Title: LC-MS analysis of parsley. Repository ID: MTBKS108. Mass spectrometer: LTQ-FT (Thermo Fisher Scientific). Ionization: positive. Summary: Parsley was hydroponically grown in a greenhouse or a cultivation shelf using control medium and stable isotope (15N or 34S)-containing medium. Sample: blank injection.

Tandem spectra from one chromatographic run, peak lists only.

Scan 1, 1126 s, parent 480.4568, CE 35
195.0786,28
298.1874,32
346.8613,52
352.1026,36
373.1460,87
384.0389,20
422.1731,27
437.1380,48
439.3906,22
447.8450,22
461.8437,100
462.8929,45
463.5069,29
471.9044,22

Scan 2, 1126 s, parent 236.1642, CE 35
151.0314,9
166.0202,100
221.0836,3

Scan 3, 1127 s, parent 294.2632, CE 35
249.1750,100
252.9532,4
275.9195,4

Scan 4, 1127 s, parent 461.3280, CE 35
190.9687,12
193.0402,100
207.0616,71
209.0526,17
211.0666,3
224.8803,12
420.0871,7

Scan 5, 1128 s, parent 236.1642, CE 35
151.0604,10
166.0167,100
221.1636,4

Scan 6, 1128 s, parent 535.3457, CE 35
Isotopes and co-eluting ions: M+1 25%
264.9785,4
267.0665,16
281.0899,52
518.7136,7
519.3837,100

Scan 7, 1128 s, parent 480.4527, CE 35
267.3267,34
371.1843,65
433.9893,79
435.2512,23
439.0704,49
461.8181,36
464.1390,43
471.1905,100

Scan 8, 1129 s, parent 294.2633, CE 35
249.0588,100
275.9264,4

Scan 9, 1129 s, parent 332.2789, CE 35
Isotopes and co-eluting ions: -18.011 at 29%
184.9966,10
191.0056,30
198.9892,21
229.0378,21
254.0792,47
255.1936,30
256.0143,89
273.0401,16
285.9443,66
290.8492,46
291.9576,14
296.7115,31
300.1662,24
313.8593,100

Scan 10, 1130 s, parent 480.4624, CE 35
359.1175,51
400.0766,64
417.4439,49
437.2211,48
439.9043,100
451.5284,17
461.5470,31
464.4019,19
465.9246,53

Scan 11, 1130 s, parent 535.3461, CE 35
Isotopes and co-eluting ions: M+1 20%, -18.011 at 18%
267.2408,7
281.1677,45
519.2477,100

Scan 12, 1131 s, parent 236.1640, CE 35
151.0616,9
166.0020,100
221.0836,3

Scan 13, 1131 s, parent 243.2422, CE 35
109.0881,6
153.0385,6
162.8791,5
170.9122,14
182.8651,4
184.0253,7
185.1532,6
198.2095,99
199.1662,8
200.9527,36
201.9781,9
211.0876,5
215.1127,5
225.1410,100

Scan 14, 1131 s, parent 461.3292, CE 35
191.0912,13
192.9731,100
207.0486,94
209.0956,28
225.0282,7
232.9572,4
419.9137,4
443.1015,4

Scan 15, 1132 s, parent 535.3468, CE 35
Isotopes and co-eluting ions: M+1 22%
265.1254,4
267.2104,12
280.9329,38
519.2941,100

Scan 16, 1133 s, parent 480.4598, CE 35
280.9568,25
378.4497,25
401.0240,15
417.1972,39
428.9611,28
433.7322,14
449.0409,50
457.0738,20
462.0019,27
463.2482,100

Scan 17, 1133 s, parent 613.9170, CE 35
269.0170,50
302.8049,59
357.1671,55
357.9736,19
414.8412,21
508.1774,62
528.0267,21
571.7396,12
595.7003,78
597.0345,90
599.1517,100

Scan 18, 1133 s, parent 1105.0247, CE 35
1054.1375,100

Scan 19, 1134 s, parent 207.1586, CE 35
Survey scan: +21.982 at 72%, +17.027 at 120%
88.9007,17
133.0283,47
144.9883,27
150.9617,100
189.0357,12
190.9673,5

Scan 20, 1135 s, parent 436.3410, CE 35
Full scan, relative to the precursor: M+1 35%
390.3794,15
391.1153,100

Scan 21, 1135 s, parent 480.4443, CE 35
157.0177,39
323.9901,93
338.8409,100
349.8102,62
417.8897,33
418.9689,85
461.9298,42

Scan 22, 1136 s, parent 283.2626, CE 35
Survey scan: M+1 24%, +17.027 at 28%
95.0044,21
107.1219,6
109.0482,11
121.0355,6
122.9805,7
135.1231,17
149.1240,20
163.0736,8
165.1275,6
241.1390,10
241.8933,7
247.3051,43
265.2011,100
267.1101,16

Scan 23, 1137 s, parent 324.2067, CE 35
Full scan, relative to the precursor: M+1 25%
212.1234,3
268.1597,100
279.0429,6

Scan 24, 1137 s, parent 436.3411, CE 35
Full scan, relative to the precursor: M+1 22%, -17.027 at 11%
148.9864,4
390.9674,100

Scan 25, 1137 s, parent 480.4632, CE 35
298.1189,11
367.8375,15
375.9247,13
381.8236,15
416.6781,8
421.2360,31
434.8435,15
438.8660,23
444.8515,8
456.9366,13
461.9296,100
462.8338,22
463.5381,27
465.9742,34

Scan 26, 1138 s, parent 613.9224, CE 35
282.2464,37
359.0881,28
567.9984,100
585.3218,22
595.5749,60

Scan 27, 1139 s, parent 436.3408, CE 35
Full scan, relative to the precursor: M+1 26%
391.0310,100

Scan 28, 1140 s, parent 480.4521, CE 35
198.2168,100
255.0584,52
342.2010,14
373.0390,40
392.9303,26
408.2334,30
421.0290,53
422.1441,22
434.1156,38
435.0849,22
439.0792,17
444.2851,49
461.0977,29
465.5142,52

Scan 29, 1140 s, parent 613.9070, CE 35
371.9736,94
532.2206,100

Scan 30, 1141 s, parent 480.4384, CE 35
293.0109,16
431.9657,17
433.9910,33
438.9832,13
461.9135,100
462.7167,25
463.3286,23

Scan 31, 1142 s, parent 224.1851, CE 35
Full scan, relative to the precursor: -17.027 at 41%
177.9228,5
182.9464,69
200.8329,4
204.2190,3
205.9816,7
207.0794,100
208.1610,53
210.1513,7

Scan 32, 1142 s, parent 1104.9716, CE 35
1023.6980,100

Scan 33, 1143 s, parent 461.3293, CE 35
177.0235,5
191.0234,23
192.9593,100
207.0416,85
209.0562,27
224.9962,9
443.2083,3

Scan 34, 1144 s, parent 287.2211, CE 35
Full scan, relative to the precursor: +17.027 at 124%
110.8478,18
118.9419,19
124.8923,17
148.9424,28
162.9049,20
175.0089,63
186.9780,31
199.1241,43
213.1350,19
215.1182,37
223.0019,18
224.8451,40
269.1423,100
270.9594,22

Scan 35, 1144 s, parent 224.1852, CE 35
154.1928,4
178.0689,7
182.9243,62
200.7925,8
204.1546,4
206.0721,6
207.0922,100
208.0770,55
210.0978,8

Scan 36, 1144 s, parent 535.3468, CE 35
267.0586,4
268.1761,4
281.1116,17
282.1935,27
494.8471,9
520.3308,100

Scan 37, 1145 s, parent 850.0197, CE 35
813.8231,100

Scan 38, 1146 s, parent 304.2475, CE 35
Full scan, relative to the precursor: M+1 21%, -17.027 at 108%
198.7774,16
258.1337,6
262.9588,18
280.7329,6
286.1870,24
286.9502,100

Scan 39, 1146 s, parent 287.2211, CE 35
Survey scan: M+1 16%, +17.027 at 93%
124.9204,17
160.0443,16
174.9677,35
186.9430,20
198.9807,15
213.1008,19
222.8703,19
224.8798,19
231.1050,22
240.8811,16
246.1151,27
259.2213,18
269.1263,100
270.9285,22

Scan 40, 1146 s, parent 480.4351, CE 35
324.0056,29
392.9595,13
439.4704,7
451.0475,14
462.1103,100
462.8412,17
464.7452,17

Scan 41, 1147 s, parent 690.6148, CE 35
493.4867,58
598.9243,26
599.8041,47
650.2476,100

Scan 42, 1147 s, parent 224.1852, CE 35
178.0724,6
182.9327,68
200.9658,4
206.1296,14
207.0891,100
208.0419,71
210.0970,6

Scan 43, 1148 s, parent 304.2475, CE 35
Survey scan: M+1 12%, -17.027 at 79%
199.0494,12
258.0544,6
262.8913,64
263.8419,3
286.3295,62
287.0387,100

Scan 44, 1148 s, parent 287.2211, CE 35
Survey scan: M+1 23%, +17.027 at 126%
111.0717,17
124.9922,41
134.9595,21
161.0999,17
174.9005,87
187.0164,40
199.0846,31
223.0233,67
225.0019,65
244.7799,20
269.1064,100
270.1569,39
271.0850,26
280.1564,21

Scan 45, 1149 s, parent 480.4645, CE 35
253.2392,52
344.9747,84
384.1136,38
389.8902,42
402.9175,61
408.7928,35
433.7785,40
438.6952,81
439.9469,100
456.8567,28
462.1687,26
472.7603,86

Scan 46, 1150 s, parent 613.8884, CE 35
413.7400,70
492.2703,48
515.7667,46
524.2022,48
527.1133,70
549.9703,71
568.3300,26
595.6871,69
597.2007,100

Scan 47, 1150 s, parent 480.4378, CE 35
166.9797,47
250.7517,32
420.9065,29
424.8224,19
444.7830,63
459.9606,34
461.9967,100
472.2541,67
472.9584,37

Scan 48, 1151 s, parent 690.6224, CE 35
488.9442,81
607.5842,93
610.1623,100

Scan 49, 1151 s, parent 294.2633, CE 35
249.0018,100
253.0227,7
276.0028,8
277.0246,6

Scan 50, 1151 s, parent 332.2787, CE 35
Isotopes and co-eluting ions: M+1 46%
228.2196,4
241.2166,4
253.8250,4
269.0936,17
272.1869,4
285.8366,21
289.1283,7
291.0443,18
297.1281,16
312.1624,7
313.8097,100
314.7306,26
315.9915,7

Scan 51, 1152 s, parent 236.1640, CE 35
151.0459,10
166.0231,100
221.0698,4

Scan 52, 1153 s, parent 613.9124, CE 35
356.2707,9
423.4692,12
578.1441,21
586.7611,18
596.8951,100

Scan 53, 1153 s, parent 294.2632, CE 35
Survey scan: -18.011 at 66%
249.0788,100
276.2263,3

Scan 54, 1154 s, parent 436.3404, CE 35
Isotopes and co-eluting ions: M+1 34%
167.2003,4
291.0709,3
364.3058,5
391.3138,28
392.1341,100

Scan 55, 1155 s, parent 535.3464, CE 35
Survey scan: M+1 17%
265.0570,6
267.0948,14
281.0370,48
519.3106,100

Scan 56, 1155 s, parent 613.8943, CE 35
400.8560,16
415.0106,21
436.0980,17
452.1627,26
468.4247,23
567.2527,18
596.7950,100

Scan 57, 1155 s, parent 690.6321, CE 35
357.2404,57
358.2688,31
631.6631,100
644.2606,70
655.2889,25

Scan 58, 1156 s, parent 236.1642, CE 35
151.0729,10
166.0107,100
221.1721,3

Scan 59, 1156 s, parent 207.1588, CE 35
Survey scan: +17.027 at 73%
88.8748,17
133.0040,47
144.9692,28
151.0767,100
189.1089,12
191.0146,3

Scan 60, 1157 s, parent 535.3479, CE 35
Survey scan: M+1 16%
267.1417,14
281.1066,41
298.9037,7
519.2590,100

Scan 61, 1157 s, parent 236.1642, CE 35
150.9882,9
166.0386,100
221.1485,4

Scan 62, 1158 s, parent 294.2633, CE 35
249.1039,100
252.9786,5
275.9868,5

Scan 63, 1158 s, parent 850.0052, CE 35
769.8566,43
831.7252,100
832.7305,99

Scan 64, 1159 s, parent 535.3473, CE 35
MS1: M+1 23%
265.0879,5
267.0748,10
281.1366,41
298.7473,5
518.5969,3
519.3583,100

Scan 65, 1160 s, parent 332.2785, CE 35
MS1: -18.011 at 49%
155.0822,4
169.1941,6
171.0862,4
212.2201,4
236.2575,5
253.0341,6
254.1056,16
269.0739,19
273.1205,7
290.8268,30
296.2184,23
297.1735,5
313.9066,100
314.9321,33

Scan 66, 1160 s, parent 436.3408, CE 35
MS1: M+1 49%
148.9587,4
204.0527,8
267.2111,7
278.9084,3
364.8720,4
384.0228,3
391.3801,21
392.1889,100
401.8084,4
419.0989,4
420.4027,5

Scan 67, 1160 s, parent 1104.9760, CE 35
1063.4532,100

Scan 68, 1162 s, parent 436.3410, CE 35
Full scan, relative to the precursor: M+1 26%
148.9195,4
391.0677,100

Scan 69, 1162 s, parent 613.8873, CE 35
532.8344,62
578.1395,62
595.4837,67
597.3175,100

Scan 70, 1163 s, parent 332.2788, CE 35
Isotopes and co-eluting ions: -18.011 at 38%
127.1291,9
180.7898,12
223.2654,20
269.1000,44
285.9542,11
289.1404,17
290.9476,25
291.8409,7
296.2725,7
297.1776,8
310.7629,8
314.0079,100
314.7722,13
317.0850,15

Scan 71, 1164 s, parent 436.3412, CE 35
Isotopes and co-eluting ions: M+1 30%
148.9054,3
391.0593,100

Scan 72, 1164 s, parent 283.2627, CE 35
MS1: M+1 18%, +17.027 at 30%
95.0683,20
106.9662,8
109.1332,11
121.0558,8
134.9772,20
137.0979,9
149.1349,22
151.1677,9
163.1046,8
191.2193,6
241.1082,18
247.2331,54
265.1854,100
267.0734,32

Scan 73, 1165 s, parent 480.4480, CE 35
268.0236,35
326.0557,35
381.2375,61
414.0001,46
417.0817,53
420.2848,77
434.8282,100
440.1208,56
449.1280,67
461.6513,82
462.4006,73

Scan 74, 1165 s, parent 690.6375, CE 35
578.4712,100

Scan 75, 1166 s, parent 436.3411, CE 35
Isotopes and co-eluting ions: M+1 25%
148.8720,4
390.3521,13
391.1441,100

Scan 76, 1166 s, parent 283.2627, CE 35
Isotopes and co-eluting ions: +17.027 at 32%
95.0255,17
96.9787,10
109.0640,18
120.9671,8
135.0626,22
149.0623,15
151.0980,7
177.1568,7
191.1770,6
241.1298,11
247.2703,55
255.0988,6
265.2044,100
267.0603,26

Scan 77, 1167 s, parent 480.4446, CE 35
388.8717,58
418.0538,82
419.5041,33
420.8030,100
433.8849,39
437.4170,48
442.6503,55
447.9401,50
462.0539,39

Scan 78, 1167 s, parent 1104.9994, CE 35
996.5657,100

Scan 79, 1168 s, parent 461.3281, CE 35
190.9551,17
193.0097,100
206.9900,72
209.0151,20
224.9543,12
443.0186,6

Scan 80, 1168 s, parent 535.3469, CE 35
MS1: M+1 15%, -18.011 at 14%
267.1268,7
268.0881,3
280.9976,19
282.2115,25
423.9443,4
518.9515,6
520.3279,100

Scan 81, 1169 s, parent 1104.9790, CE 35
816.0996,100
1024.5051,68

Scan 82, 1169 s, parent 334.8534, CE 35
186.7979,15
221.2711,11
265.0285,7
274.1319,9
275.7767,41
279.3117,9
288.1304,30
289.0599,39
290.0494,18
299.1161,29
306.0921,12
307.2092,14
316.9012,100
317.8073,11

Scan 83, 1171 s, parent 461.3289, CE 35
191.0852,15
192.9848,100
207.0419,74
208.9603,21
210.9737,6
224.9700,7
227.0936,5

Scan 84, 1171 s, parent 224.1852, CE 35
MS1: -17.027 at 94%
177.9836,6
181.9875,4
182.9182,75
204.1795,5
207.0437,100
208.0723,86
210.0458,6

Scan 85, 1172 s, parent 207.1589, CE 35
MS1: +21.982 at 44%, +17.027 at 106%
88.9749,18
133.0398,54
145.0771,30
151.0075,100
189.1484,17
190.9083,6

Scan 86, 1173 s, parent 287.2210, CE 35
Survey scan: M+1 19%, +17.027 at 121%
135.0160,18
149.0193,31
161.1490,16
174.9553,53
176.1047,22
187.0069,17
199.1971,39
223.0215,44
224.8985,43
241.2320,21
245.2731,16
246.0295,20
269.1901,100
270.1660,16

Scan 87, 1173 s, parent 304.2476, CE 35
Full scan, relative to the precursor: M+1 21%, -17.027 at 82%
199.1293,14
262.8873,17
280.7874,5
286.2783,38
286.9395,100

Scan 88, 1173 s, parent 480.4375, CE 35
298.0718,15
405.3211,16
421.2625,14
437.9118,19
439.7115,26
461.8372,100

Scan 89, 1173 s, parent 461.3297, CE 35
191.0851,15
192.9941,100
195.0227,4
207.0440,78
208.9614,18
210.9669,5
225.0150,11

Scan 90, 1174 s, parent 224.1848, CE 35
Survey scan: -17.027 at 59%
182.9737,56
206.2584,9
207.0793,100
208.1555,77
210.0366,4

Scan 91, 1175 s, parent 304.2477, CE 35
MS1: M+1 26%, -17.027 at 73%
199.1307,7
227.8634,4
258.1572,3
262.8856,11
285.8543,14
286.8498,100
